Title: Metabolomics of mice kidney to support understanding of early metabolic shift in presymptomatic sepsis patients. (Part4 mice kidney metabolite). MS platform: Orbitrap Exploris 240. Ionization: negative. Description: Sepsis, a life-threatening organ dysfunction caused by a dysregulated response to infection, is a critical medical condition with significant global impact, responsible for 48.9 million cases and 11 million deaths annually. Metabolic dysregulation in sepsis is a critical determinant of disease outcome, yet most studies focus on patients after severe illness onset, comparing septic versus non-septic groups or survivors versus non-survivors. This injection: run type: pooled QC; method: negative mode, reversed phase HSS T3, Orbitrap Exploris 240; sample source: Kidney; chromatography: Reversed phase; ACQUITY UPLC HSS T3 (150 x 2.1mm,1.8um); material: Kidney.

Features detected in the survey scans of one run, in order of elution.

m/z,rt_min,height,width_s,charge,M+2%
234.761,0.32,8.8e4,17,-,-
178.880,0.32,7.1e4,23,-,-
463.794,0.58,1.0e5,47,-,-
315.864,0.59,9.8e4,49,-,-
169.907,0.59,7.6e4,45,-,-
116.929,0.63,2.2e5,8,-,-
145.881,0.63,6.2e4,35,-,-
123.878,0.69,9.5e4,39,-,-
223.902,0.70,1.4e5,58,-,-
248.904,0.70,8.4e4,39,-,-
116.929,0.74,2.1e5,17,-,-
129.936,0.74,1.4e5,21,-,-
148.879,0.74,8.5e4,40,-,-
125.899,0.74,6.2e4,44,-,-
199.899,0.82,2.1e5,57,-,-
187.874,0.82,2.1e5,39,-,-
153.913,0.82,1.7e5,56,-,-
129.867,0.82,1.5e5,34,-,-
189.871,0.82,1.4e5,39,-,-
238.875,0.82,1.2e5,33,-,-
213.873,0.82,1.0e5,36,-,-
143.884,0.82,9.9e4,42,-,-
293.885,0.82,8.9e4,25,-,-
275.919,0.82,7.7e4,33,-,-
155.910,0.82,5.9e4,57,-,-
163.847,0.84,2.0e5,33,-,-
352.853,0.84,8.6e4,34,-,-
161.850,0.86,1.9e5,34,-,-
219.863,0.86,1.7e5,36,-,-
265.890,0.86,9.3e4,20,-,-
102.934,0.86,8.6e4,17,-,-
165.844,0.86,7.4e4,33,-,-
228.846,0.86,6.2e4,33,-,-
123.902,0.91,1.4e5,6,-,-
160.842,0.93,2.4e5,7,-,-
162.839,0.93,2.3e5,6,-,-
170.871,0.93,1.6e5,6,-,-
126.881,0.93,1.5e5,6,-,-
334.838,0.93,1.1e5,5,-,-
172.868,0.93,1.0e5,7,-,-
